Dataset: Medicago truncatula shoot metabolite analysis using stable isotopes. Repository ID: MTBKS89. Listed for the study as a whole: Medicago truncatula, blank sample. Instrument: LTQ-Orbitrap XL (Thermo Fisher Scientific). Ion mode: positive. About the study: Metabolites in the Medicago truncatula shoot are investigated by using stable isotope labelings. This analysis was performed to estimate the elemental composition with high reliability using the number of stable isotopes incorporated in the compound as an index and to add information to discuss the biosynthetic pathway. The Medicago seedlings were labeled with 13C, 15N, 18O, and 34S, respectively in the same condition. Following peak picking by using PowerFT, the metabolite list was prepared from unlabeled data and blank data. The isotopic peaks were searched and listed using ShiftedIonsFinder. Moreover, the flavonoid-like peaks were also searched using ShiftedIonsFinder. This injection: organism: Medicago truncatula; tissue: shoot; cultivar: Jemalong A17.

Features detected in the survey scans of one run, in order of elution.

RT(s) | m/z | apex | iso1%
1086 | 565.261 | 1.9e5 | -
1088 | 180.102 | 1.1e5 | -
1090 | 369.165 | 6.4e5 | -
1090 | 305.077 | 1.3e5 | -
1090 | 391.147 | 9.4e4 | -
1092 | 187.560 | 5.2e5 | 14
1092 | 295.129 | 2.7e5 | -
1092 | 163.060 | 2.4e5 | -
1092 | 379.091 | 1.3e5 | -
1092 | 176.052 | 9.5e4 | 18
1094 | 457.112 | 2.2e5 | 15
1094 | 382.207 | 2.0e5 | -
1094 | 359.133 | 1.6e5 | -
1094 | 387.162 | 1.3e5 | -
1094 | 197.081 | 1.3e5 | -
1094 | 381.115 | 1.2e5 | -
1094 | 365.180 | 1.2e5 | -
1096 | 427.157 | 2.4e5 | 23
1096 | 292.192 | 1.2e5 | 20
1096 | 470.223 | 1.1e5 | -
1098 | 331.129 | 3.0e5 | 23
1100 | 434.202 | 6.0e5 | 31
1100 | 405.137 | 2.6e5 | 18
1100 | 364.124 | 2.4e5 | 14
1100 | 237.112 | 2.3e5 | -
1100 | 228.065 | 1.8e5 | -
1100 | 565.261 | 1.5e5 | -
1100 | 595.187 | 1.1e5 | -
1100 | 400.181 | 1.1e5 | -
1100 | 547.240 | 9.4e4 | -
1103 | 427.194 | 4.8e5 | 24
1103 | 530.213 | 2.9e5 | 29
1103 | 222.083 | 2.7e5 | -
1103 | 387.201 | 2.6e5 | -
1103 | 191.143 | 2.5e5 | -
1103 | 341.663 | 1.6e5 | -
1103 | 369.191 | 1.4e5 | -
1103 | 207.138 | 1.2e5 | -
1103 | 351.180 | 1.1e5 | -
1103 | 303.115 | 9.7e4 | -
1104 | 370.171 | 2.3e5 | 21
1104 | 295.165 | 1.7e5 | -
1104 | 335.134 | 1.7e5 | 14
1104 | 317.123 | 1.5e5 | -
1104 | 375.126 | 1.3e5 | -
1104 | 713.267 | 1.3e5 | -
1104 | 281.133 | 1.2e5 | -
1106 | 471.081 | 2.6e5 | 26
1106 | 344.228 | 2.2e5 | -
1106 | 294.861 | 2.2e5 | 39
1107 | 452.108 | 6.2e5 | 35
1107 | 793.208 | 4.9e5 | 31
1107 | 471.090 | 3.7e5 | 20
1107 | 433.120 | 2.4e5 | 20
1107 | 668.171 | 2.2e5 | -
1107 | 331.150 | 2.1e5 | -
1107 | 433.164 | 1.3e5 | -
1107 | 903.207 | 1.2e5 | 47
1107 | 433.113 | 1.2e5 | -
1109 | 777.243 | 6.5e5 | 32
1109 | 755.261 | 6.5e5 | 36
1109 | 231.050 | 5.7e5 | 10
1109 | 497.114 | 4.8e5 | 19
1109 | 479.104 | 4.5e5 | 23
1109 | 571.187 | 3.5e5 | 20
1109 | 774.235 | 3.0e5 | 81
1109 | 829.235 | 2.7e5 | 67
1109 | 613.171 | 2.6e5 | 73
1109 | 719.235 | 2.6e5 | 61
1109 | 645.261 | 2.6e5 | 28
1109 | 468.160 | 2.5e5 | 19
1109 | 553.177 | 2.4e5 | -
1109 | 935.298 | 1.8e5 | 124
1109 | 466.164 | 1.8e5 | 24
1109 | 108.284 | 1.8e5 | -
1109 | 305.123 | 1.8e5 | -
1109 | 461.093 | 1.6e5 | -
1109 | 1005.335 | 1.3e5 | 38
1109 | 589.198 | 1.3e5 | -
1109 | 515.125 | 1.3e5 | -
1109 | 799.225 | 1.2e5 | 32
1109 | 307.102 | 1.2e5 | -
1109 | 450.161 | 1.1e5 | -
1109 | 880.298 | 1.1e5 | -
1109 | 427.267 | 1.0e5 | -
1109 | 1115.335 | 9.5e4 | 34
1110 | 367.160 | 6.0e5 | 15
1110 | 503.171 | 4.2e5 | 47
1110 | 342.107 | 4.1e5 | 36
1110 | 368.192 | 3.8e5 | -
1110 | 173.526 | 3.3e5 | -
1110 | 314.076 | 3.0e5 | 25
1110 | 683.207 | 2.7e5 | 27
1110 | 664.234 | 1.7e5 | 50
1110 | 433.149 | 1.7e5 | -
1110 | 361.090 | 1.6e5 | -
1110 | 105.018 | 1.4e5 | -
1110 | 401.977 | 1.3e5 | -
1110 | 349.149 | 1.1e5 | -
1110 | 398.166 | 1.1e5 | -
1110 | 689.225 | 1.1e5 | 27
1110 | 384.187 | 9.5e4 | -
1112 | 344.134 | 5.1e5 | 17
1112 | 546.209 | 3.5e5 | 24
1112 | 407.086 | 1.5e5 | 17
1112 | 389.142 | 1.5e5 | -
1112 | 361.081 | 1.3e5 | -
1112 | 888.371 | 1.2e5 | -
1112 | 182.531 | 1.2e5 | 35
1113 | 456.244 | 4.3e5 | 19
1113 | 778.371 | 1.2e5 | -
1113 | 893.327 | 1.1e5 | -
1115 | 367.150 | 5.9e5 | 23
1115 | 239.086 | 4.5e5 | 23
1115 | 295.102 | 2.0e5 | -
1115 | 307.175 | 1.4e5 | -
1115 | 335.124 | 1.2e5 | -
1115 | 389.132 | 1.2e5 | 21
1115 | 547.240 | 1.1e5 | -
1117 | 238.069 | 1.3e5 | -
1117 | 400.181 | 1.1e5 | -
1117 | 327.141 | 1.1e5 | -
1119 | 138.055 | 1.8e5 | -
1119 | 361.183 | 1.7e5 | -
1119 | 322.186 | 9.7e4 | -
1119 | 370.171 | 9.7e4 | -
1121 | 406.207 | 3.7e5 | 18
1121 | 167.013 | 3.0e5 | -
1121 | 411.162 | 1.9e5 | -
1121 | 209.117 | 1.8e5 | -
1121 | 339.201 | 1.5e5 | -
1121 | 412.218 | 1.5e5 | -
1121 | 356.228 | 1.2e5 | -
1121 | 419.155 | 1.1e5 | -
1121 | 516.198 | 1.1e5 | 26
1123 | 425.202 | 2.3e5 | 17
1123 | 424.254 | 1.5e5 | -
1123 | 1079.098 | 1.3e5 | 122
1123 | 358.207 | 1.1e5 | -
1123 | 209.153 | 1.1e5 | -
1125 | 218.102 | 4.6e5 | 12
1125 | 265.155 | 4.2e5 | -
1125 | 465.187 | 2.3e5 | -
1125 | 453.233 | 1.0e5 | -
1125 | 406.171 | 1.0e5 | -
1127 | 361.139 | 3.3e5 | -
1127 | 316.212 | 2.8e5 | -
1127 | 130.159 | 1.2e5 | -
1127 | 223.155 | 1.1e5 | -
1127 | 387.201 | 1.0e5 | -
1129 | 413.755 | 3.7e5 | 40
1129 | 409.110 | 2.2e5 | -
1129 | 300.199 | 1.7e5 | 25
1129 | 404.155 | 1.7e5 | -
1129 | 408.160 | 1.5e5 | 18
1129 | 339.119 | 1.5e5 | -
1129 | 534.208 | 9.9e4 | -
1132 | 183.101 | 1.8e5 | -
1132 | 478.182 | 1.2e5 | -
1132 | 381.175 | 9.7e4 | -
1134 | 468.160 | 5.1e5 | 23
1134 | 373.183 | 4.1e5 | 16
1134 | 466.164 | 3.7e5 | 22
1134 | 247.129 | 3.6e5 | -
1134 | 191.066 | 1.7e5 | -
1134 | 269.111 | 1.0e5 | -
1136 | 406.207 | 3.1e5 | 18
1136 | 151.112 | 2.8e5 | -
1136 | 530.213 | 2.4e5 | 26
1136 | 452.213 | 2.3e5 | 19
1136 | 339.201 | 2.2e5 | -
1136 | 457.168 | 2.1e5 | 21
1136 | 411.162 | 2.0e5 | -
1136 | 361.183 | 1.7e5 | 19
1136 | 209.117 | 1.7e5 | -
1136 | 430.218 | 1.5e5 | -
1136 | 417.175 | 1.3e5 | -
1136 | 237.070 | 1.2e5 | -
1136 | 335.134 | 1.1e5 | -
1138 | 245.186 | 5.3e5 | 12
1138 | 242.102 | 1.7e5 | -
1139 | 543.264 | 3.5e5 | 22
1139 | 595.166 | 3.0e5 | 23
1139 | 188.055 | 2.6e5 | -
1139 | 142.531 | 2.5e5 | -
1139 | 170.563 | 2.4e5 | 15
1139 | 306.202 | 2.0e5 | -
1139 | 345.097 | 1.5e5 | -
1139 | 305.109 | 1.2e5 | -
1139 | 299.100 | 1.1e5 | -
1139 | 252.087 | 1.0e5 | -
1141 | 510.255 | 4.2e5 | 26
1141 | 209.154 | 2.3e5 | 15
1141 | 393.187 | 1.9e5 | 16
1141 | 515.210 | 1.4e5 | -
1141 | 358.150 | 1.3e5 | -
1141 | 412.218 | 1.2e5 | -
1141 | 398.142 | 1.1e5 | -
1143 | 523.203 | 2.6e5 | 21
1143 | 351.155 | 2.5e5 | 20
1143 | 459.206 | 2.2e5 | 44
1143 | 478.182 | 1.9e5 | 25
1143 | 400.218 | 1.2e5 | -
1145 | 333.166 | 2.2e5 | -
1145 | 340.160 | 2.1e5 | 14
1145 | 508.193 | 1.5e5 | -
1145 | 418.134 | 1.1e5 | -
1147 | 697.271 | 2.7e5 | 34
1147 | 311.076 | 1.6e5 | -
1147 | 385.044 | 1.3e5 | 20
1147 | 213.539 | 1.3e5 | 17
1147 | 392.155 | 1.2e5 | -
1147 | 305.018 | 1.0e5 | -
1149 | 406.244 | 4.1e5 | 19
1149 | 411.199 | 2.1e5 | 17
1149 | 175.148 | 1.7e5 | -
1149 | 371.206 | 1.4e5 | -
1149 | 214.086 | 1.0e5 | -
1151 | 379.100 | 4.4e5 | 15
1151 | 519.244 | 3.9e5 | 23
1151 | 396.186 | 2.2e5 | -
1151 | 198.036 | 1.9e5 | 13
1151 | 401.142 | 1.5e5 | -
1153 | 398.108 | 3.7e5 | 16
1153 | 373.183 | 3.1e5 | 17
1153 | 388.254 | 2.3e5 | -
1153 | 351.201 | 9.8e4 | -
1153 | 420.223 | 9.8e4 | -
1153 | 420.090 | 9.6e4 | -
1155 | 425.175 | 2.5e5 | -
1155 | 447.157 | 2.3e5 | -
1155 | 423.179 | 1.6e5 | -
1155 | 295.112 | 1.0e5 | -
1157 | 191.052 | 5.1e5 | 15
1157 | 200.057 | 4.1e5 | 16
1157 | 603.240 | 3.9e5 | -
1157 | 321.097 | 3.0e5 | -
1157 | 422.176 | 2.1e5 | -
1157 | 284.113 | 1.8e5 | -
1157 | 386.076 | 1.8e5 | -
1157 | 361.139 | 1.5e5 | -
1157 | 211.565 | 1.2e5 | -
1157 | 182.081 | 1.0e5 | -
1157 | 393.176 | 9.7e4 | -
1159 | 307.176 | 4.3e5 | 13
1159 | 140.071 | 2.7e5 | -
1159 | 163.060 | 2.6e5 | 9
1159 | 523.204 | 2.6e5 | -
1161 | 329.157 | 2.3e5 | -
1161 | 127.112 | 2.3e5 | -
1161 | 389.181 | 2.3e5 | -
1161 | 109.101 | 1.5e5 | -
1161 | 338.145 | 1.0e5 | -
1163 | 473.159 | 4.0e5 | 23
1163 | 214.067 | 3.2e5 | 24
1163 | 381.176 | 1.8e5 | -
1163 | 506.192 | 1.7e5 | 31
1163 | 441.233 | 1.6e5 | 17
1163 | 209.117 | 1.1e5 | -
1165 | 339.119 | 2.7e5 | -
1165 | 384.186 | 2.1e5 | 15
1165 | 389.142 | 1.5e5 | -
1165 | 337.139 | 1.4e5 | -
1165 | 367.160 | 1.2e5 | -
1165 | 249.060 | 1.1e5 | -
1165 | 393.166 | 1.0e5 | -
1167 | 228.065 | 3.4e5 | -
1167 | 417.176 | 3.0e5 | 19
1167 | 439.157 | 2.9e5 | -
1167 | 309.118 | 2.6e5 | -
1167 | 400.218 | 2.6e5 | -
1167 | 248.578 | 1.3e5 | -
1169 | 457.168 | 3.4e5 | 22
1169 | 237.070 | 1.8e5 | 19
1169 | 295.086 | 1.7e5 | -
1169 | 538.286 | 1.6e5 | -
1169 | 452.213 | 1.4e5 | 20
1169 | 252.084 | 1.4e5 | -
1169 | 365.134 | 1.4e5 | -
1171 | 667.261 | 1.5e5 | 41
1171 | 402.233 | 1.2e5 | -
1171 | 508.239 | 9.7e4 | -
1173 | 245.186 | 5.5e5 | 14
1173 | 329.074 | 4.5e5 | 16
1173 | 275.160 | 3.7e5 | 14
1173 | 289.082 | 3.3e5 | 13
1173 | 193.537 | 1.7e5 | -
1173 | 381.636 | 1.4e5 | 34
1173 | 705.274 | 1.2e5 | -
1173 | 334.140 | 1.1e5 | -
1173 | 261.087 | 1.1e5 | -
1173 | 613.178 | 9.4e4 | -
1175 | 404.155 | 4.7e5 | 20
1175 | 681.277 | 4.4e5 | 34
1175 | 404.228 | 3.7e5 | 17
1175 | 189.127 | 1.9e5 | -
1175 | 316.139 | 1.8e5 | -
1175 | 452.081 | 1.8e5 | -
1175 | 297.142 | 1.7e5 | -
1175 | 695.302 | 1.6e5 | -
1175 | 409.110 | 1.5e5 | -
1177 | 434.275 | 4.5e5 | 16
1177 | 408.190 | 4.4e5 | -
1177 | 794.453 | 4.0e5 | -
1177 | 799.409 | 3.9e5 | -
1177 | 223.091 | 3.0e5 | 20
1177 | 214.086 | 2.7e5 | -
1177 | 473.169 | 1.9e5 | -
1177 | 371.206 | 1.3e5 | -
1177 | 151.112 | 1.2e5 | -
1177 | 712.329 | 1.2e5 | -
1177 | 717.284 | 1.1e5 | -
1179 | 380.182 | 3.1e5 | -
1179 | 385.137 | 2.8e5 | -
1179 | 733.326 | 2.4e5 | -
1179 | 728.370 | 2.4e5 | -
1179 | 454.228 | 2.0e5 | 21
1179 | 375.149 | 1.9e5 | -
1179 | 408.213 | 1.4e5 | -
1179 | 640.261 | 1.2e5 | -
1181 | 201.557 | 3.7e5 | 14
1181 | 345.154 | 2.4e5 | -
1181 | 231.050 | 1.9e5 | -
1181 | 305.123 | 1.8e5 | 13
1181 | 367.136 | 1.6e5 | -
1181 | 390.212 | 1.6e5 | 17
1181 | 160.170 | 1.5e5 | -
1181 | 190.049 | 1.1e5 | -
1181 | 407.183 | 1.1e5 | 48
1183 | 233.591 | 5.6e5 | 24
1183 | 107.086 | 2.1e5 | -
1183 | 222.083 | 2.1e5 | 20
1183 | 726.354 | 1.8e5 | 38
1183 | 731.310 | 1.7e5 | 31
1183 | 183.102 | 1.3e5 | -
1183 | 408.223 | 1.1e5 | -
1183 | 229.143 | 1.1e5 | -
1183 | 362.181 | 9.7e4 | -
1185 | 460.218 | 3.0e5 | -
1185 | 773.396 | 2.9e5 | -
1185 | 432.259 | 2.7e5 | 24
1185 | 213.078 | 1.4e5 | 24
1185 | 137.096 | 1.2e5 | -
1185 | 471.154 | 9.8e4 | -
1186 | 476.176 | 3.3e5 | 16
1186 | 331.150 | 3.1e5 | -
1186 | 481.132 | 1.8e5 | -
1186 | 538.286 | 1.5e5 | -
1186 | 351.155 | 1.3e5 | -
1186 | 193.086 | 1.1e5 | -
1188 | 224.092 | 3.0e5 | -
1188 | 415.148 | 2.2e5 | 18
1188 | 193.537 | 1.6e5 | 21
1188 | 455.249 | 1.2e5 | -
1190 | 361.139 | 5.3e5 | 21
1190 | 379.160 | 3.9e5 | 23
1190 | 438.223 | 3.4e5 | 24
1190 | 414.197 | 1.7e5 | 16
1190 | 419.152 | 1.4e5 | 22
1190 | 439.217 | 1.4e5 | 25
1192 | 379.100 | 4.3e5 | 16
1192 | 195.065 | 3.9e5 | -
1192 | 357.118 | 2.0e5 | -
1192 | 348.147 | 1.7e5 | -
1192 | 393.165 | 1.6e5 | 19
1192 | 653.282 | 1.1e5 | -
1192 | 177.055 | 1.1e5 | -
1192 | 218.549 | 9.9e4 | 24
1194 | 432.280 | 2.0e5 | -
1194 | 225.076 | 9.6e4 | -
1196 | 163.133 | 3.8e5 | 8
1196 | 325.186 | 3.7e5 | 14
1196 | 269.123 | 3.4e5 | -
1196 | 289.071 | 3.2e5 | -
1196 | 369.191 | 3.0e5 | 18
1196 | 107.070 | 2.7e5 | -
1196 | 182.070 | 2.5e5 | -
1196 | 510.255 | 1.6e5 | -
1196 | 363.141 | 9.4e4 | -
1198 | 451.123 | 1.7e5 | -
1198 | 365.134 | 1.7e5 | -
1198 | 184.003 | 1.3e5 | -
1200 | 697.271 | 2.0e5 | 41
1200 | 444.114 | 1.4e5 | -
1200 | 560.224 | 1.2e5 | -
1202 | 209.154 | 3.6e5 | 15
1202 | 374.144 | 2.8e5 | 16
1202 | 227.164 | 2.7e5 | -
1202 | 551.187 | 2.6e5 | 27
1202 | 234.599 | 2.3e5 | 20
1202 | 371.206 | 2.0e5 | -
1202 | 214.085 | 1.4e5 | -
1202 | 713.303 | 1.3e5 | 34
1202 | 389.217 | 1.2e5 | -
1202 | 409.160 | 1.1e5 | -
1204 | 489.197 | 4.0e5 | 25
1204 | 565.155 | 1.6e5 | -
1207 | 513.194 | 5.2e5 | 22
1207 | 265.083 | 3.3e5 | -
1207 | 455.191 | 2.8e5 | -
